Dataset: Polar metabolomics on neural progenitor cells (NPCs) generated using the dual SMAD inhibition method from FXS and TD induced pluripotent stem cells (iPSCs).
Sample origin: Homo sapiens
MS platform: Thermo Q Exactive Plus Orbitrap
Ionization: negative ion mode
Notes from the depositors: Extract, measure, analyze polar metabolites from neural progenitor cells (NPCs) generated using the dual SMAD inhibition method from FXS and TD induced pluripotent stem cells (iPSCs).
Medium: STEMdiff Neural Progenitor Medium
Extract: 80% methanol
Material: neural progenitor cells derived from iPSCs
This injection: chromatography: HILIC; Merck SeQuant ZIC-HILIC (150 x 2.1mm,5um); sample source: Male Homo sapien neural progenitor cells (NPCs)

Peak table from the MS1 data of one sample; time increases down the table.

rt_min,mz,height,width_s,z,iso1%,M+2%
5.45,448.179,3.6e5,36,-,-,-
5.45,203.057,3.5e5,18,-,-,-
5.45,205.073,3.4e5,16,-,-,-
5.45,162.030,3.3e5,20,-,-,-
5.45,172.070,2.6e5,16,-,-,-
5.45,187.081,1.6e5,13,-,-,-
5.45,103.998,1.6e5,17,-,-,-
5.45,122.024,1.3e5,51,-,-,-
5.45,124.059,1.3e5,14,-,-,-
5.45,215.068,1.2e5,8,-,-,-
5.46,456.186,1.1e6,13,-,-,-
5.48,228.089,5.7e5,16,-,-,-
5.48,204.088,4.3e5,40,-,-,-
5.48,185.046,4.0e5,11,-,-,-
5.48,219.088,2.9e5,14,-,-,-
5.48,242.104,2.9e5,8,-,-,-
5.48,172.051,2.9e5,16,-,-,-
5.48,257.115,2.6e5,8,-,-,-
5.48,158.054,2.4e5,16,-,-,-
5.48,189.041,2.3e5,16,-,-,-
5.48,164.065,2.3e5,13,-,-,-
5.48,187.098,2.2e5,13,-,-,-
5.48,227.104,2.1e5,11,-,-,-
5.48,93.044,2.0e5,13,-,-,-
5.48,222.078,1.9e5,10,-,-,-
5.48,129.029,1.9e5,14,-,-,-
5.48,246.099,1.6e5,9,-,-,-
5.48,226.110,1.6e5,7,-,-,-
5.48,294.111,1.4e5,3,-,-,-
5.48,278.116,1.3e5,10,-,-,-
5.48,239.068,1.3e5,5,-,-,-
5.48,296.127,1.3e5,4,-,-,-
5.48,234.100,1.3e5,4,-,-,-
5.48,85.003,1.3e5,7,-,-,-
5.48,242.068,1.3e5,3,-,-,-
5.48,268.095,1.2e5,11,-,-,-
5.48,199.098,1.1e5,7,-,-,-
5.48,267.100,1.8e5,7,-,-,-
5.50,97.003,3.1e5,17,-,-,-
5.50,678.307,1.9e5,10,-,-,-
5.50,212.057,1.9e5,16,-,-,-
5.50,757.253,1.7e5,8,-,-,-
5.51,457.177,2.8e5,8,-,-,-
5.52,117.020,6.3e5,17,-,-,-
5.52,299.092,6.1e5,14,-,-,-
5.52,179.057,4.4e5,36,-,-,-
5.52,235.327,3.8e5,4,-,-,-
5.52,238.876,3.7e5,4,-,-,-
5.52,223.073,2.9e5,8,-,-,-
5.52,252.100,2.9e5,15,-,-,-
5.52,230.068,2.4e5,8,-,-,-
5.52,264.100,1.5e5,10,-,-,-
5.52,108.044,1.5e5,16,-,-,-
5.52,249.089,1.4e5,6,-,-,-
5.53,237.064,5.3e5,4,-,-,-
5.53,435.175,3.2e5,14,-,-,-
5.53,237.165,1.6e5,3,-,-,-
5.55,237.125,8.8e5,6,-,-,-
5.55,237.111,6.9e5,13,-,-,-
5.55,237.041,3.5e5,11,-,-,-
5.55,282.111,1.4e5,10,-,-,-
5.55,271.095,1.4e5,8,-,-,-
5.57,93.970,2.9e5,11,-,-,-
5.57,97.107,2.1e5,6,-,-,-
5.57,180.077,2.1e5,20,-,-,-
5.57,125.071,1.9e5,21,-,-,-
5.59,238.872,2.8e5,3,-,-,-
5.59,124.047,2.4e5,297,-,-,-
5.59,277.071,2.0e5,20,-,-,-
5.60,240.084,1.8e5,10,-,-,-
5.62,475.155,3.1e5,15,-,-,-
5.62,122.032,2.2e5,25,-,-,-
5.62,212.074,2.0e5,110,-,-,-
5.62,241.091,1.7e5,14,-,-,-
5.62,113.023,1.6e5,6,-,-,-
5.62,479.192,1.4e5,5,-,-,-
5.62,237.065,5.7e5,5,-,-,-
5.62,228.089,5.0e5,7,-,-,-
5.62,253.086,4.8e5,5,-,-,-
5.62,235.325,4.6e5,11,-,-,-
5.62,269.082,3.6e5,7,-,-,-
5.62,243.099,3.5e5,6,-,-,-
5.62,230.068,2.7e5,6,-,-,-
5.62,257.115,2.6e5,2,-,-,-
5.62,278.116,2.0e5,8,-,-,-
5.62,275.047,1.4e5,40,-,-,-
5.62,491.186,1.1e5,9,-,-,-
5.64,225.089,6.3e5,7,-,-,-
5.64,238.877,4.4e5,11,-,-,-
5.64,193.065,3.8e5,14,-,-,-
5.64,230.104,3.5e5,8,-,-,-
5.64,256.084,1.5e5,6,-,-,-
5.64,283.095,1.5e5,6,-,-,-
5.64,231.088,1.5e5,4,-,-,-
5.65,473.175,2.4e5,14,-,-,-
5.65,414.155,1.7e5,14,-,-,-
5.67,237.115,5.2e5,14,-,-,-
5.67,79.953,4.3e5,8,-,-,-
5.67,237.061,2.9e5,7,-,-,-
5.67,152.082,1.6e5,16,-,-,-
5.67,97.106,1.4e5,18,-,-,-
5.69,237.129,9.6e5,3,-,-,-
5.69,135.030,5.1e5,6,-,-,-
5.69,117.020,5.0e5,10,-,-,-
5.69,428.106,4.7e5,27,-,-,-
5.69,237.050,4.6e5,7,-,-,-
5.69,168.041,3.2e5,8,-,-,-
5.69,115.029,3.0e5,10,-,-,-
5.69,137.054,2.8e5,10,-,-,-
5.69,109.003,2.3e5,7,-,-,-
5.69,144.019,2.0e5,8,-,-,-
5.69,72.992,2.0e5,7,-,-,-
5.69,187.081,1.8e5,10,-,-,-
5.69,85.003,1.7e5,7,-,-,-
5.69,189.089,1.7e5,7,-,-,-
5.69,85.039,1.6e5,8,-,-,-
5.69,149.071,1.5e5,6,-,-,-
5.69,215.068,1.5e5,8,-,-,-
5.69,122.054,1.4e5,18,-,-,-
5.69,154.086,1.3e5,11,-,-,-
5.69,73.015,1.3e5,30,-,-,-
5.69,122.024,1.3e5,11,-,-,-
5.69,237.057,7.0e5,4,-,-,-
5.69,237.118,3.9e5,3,-,-,-
5.71,119.035,1.7e5,10,-,-,-
5.71,72.008,1.4e5,98,-,-,-
5.71,117.045,1.4e5,7,-,-,-
5.74,115.050,2.6e5,107,-,-,-
5.74,146.024,1.4e5,7,-,-,-
5.74,157.086,1.3e5,26,-,-,-
5.74,142.050,1.2e5,36,-,-,-
5.74,269.212,1.2e5,16,-,-,-
5.74,579.164,1.1e5,7,-,-,-
5.76,148.043,9.4e5,14,-,-,-
5.76,189.003,8.3e5,51,-,-,-
5.76,74.023,8.1e5,15,-,-,-
5.76,135.030,4.4e5,10,-,-,-
5.76,513.147,3.9e5,13,1,26,-
5.76,76.987,2.7e5,10,-,-,-
5.76,106.036,1.6e5,6,-,-,-
5.76,96.044,1.5e5,17,-,-,-
5.76,239.068,1.2e5,3,-,-,-
5.76,411.108,7.3e5,12,1,18,-
5.76,425.172,3.1e5,8,-,-,-
5.78,335.068,2.6e5,16,-,-,-
5.78,171.138,2.5e5,98,-,-,-
5.78,126.904,1.8e5,13,-,-,-
5.79,428.134,3.4e5,11,-,-,-
5.79,302.052,2.2e5,11,-,-,-
5.81,203.082,9.6e5,17,-,-,-
5.81,94.037,2.1e5,107,-,-,-
5.81,735.268,1.5e5,13,-,-,-
5.83,126.018,7.2e5,14,-,-,-
5.83,419.043,4.2e5,9,1,18,-
5.83,519.155,1.7e5,13,-,-,-
5.83,757.253,1.6e5,14,-,-,-
5.85,187.072,5.9e5,13,-,-,-
5.85,192.033,4.8e5,14,-,-,-
5.85,437.053,1.8e5,13,1,24,-
5.86,336.057,3.7e5,11,1,19,-
5.86,384.145,2.0e5,13,1,27,-
5.88,176.001,5.4e5,14,-,-,-
5.88,441.166,1.7e5,11,-,-,-
5.88,320.062,6.1e5,18,-,-,-
5.88,368.029,1.5e5,13,-,-,-
5.90,299.066,2.8e5,30,1,9,-
5.92,84.044,4.4e5,19,-,-,-
5.92,104.034,3.8e5,16,-,-,-
5.92,489.035,2.3e5,24,1,24,-
5.92,135.970,1.6e5,112,-,-,-
5.92,147.042,1.3e5,11,-,-,-
5.92,352.064,1.1e5,16,-,-,-
5.93,406.127,4.6e5,13,-,-,-
5.95,119.034,2.8e5,14,-,-,-
5.97,168.027,2.8e5,14,-,-,-
5.97,194.056,1.1e5,10,-,-,-
6.00,203.067,4.2e5,17,-,-,-
6.00,315.081,1.7e5,10,-,-,-
6.00,171.102,1.7e5,100,-,-,-
6.00,182.963,1.6e5,34,-,-,-
6.04,320.011,2.0e5,15,-,-,-
6.07,164.071,1.5e5,34,-,-,-
6.09,85.039,1.4e5,9,-,-,-
6.11,137.035,1.0e6,64,-,-,-
6.11,119.024,9.0e5,24,-,-,-
6.11,94.003,8.7e5,7,-,-,-
6.11,123.019,8.5e5,23,-,-,-
6.11,150.030,8.5e5,87,-,-,-
6.11,133.040,8.2e5,23,-,-,-
6.11,116.024,7.8e5,26,-,-,-
6.11,135.055,7.2e5,58,-,-,-
6.11,138.030,7.1e5,7,-,-,-
6.11,165.077,7.0e5,70,-,-,-
6.11,200.094,6.6e5,23,-,-,-
6.11,205.072,5.9e5,7,-,-,-
6.11,135.030,5.9e5,9,-,-,-
6.11,115.014,5.4e5,7,-,-,-
6.11,164.082,5.3e5,57,-,-,-
6.11,178.061,5.1e5,23,-,-,-
6.11,196.062,5.1e5,24,-,-,-
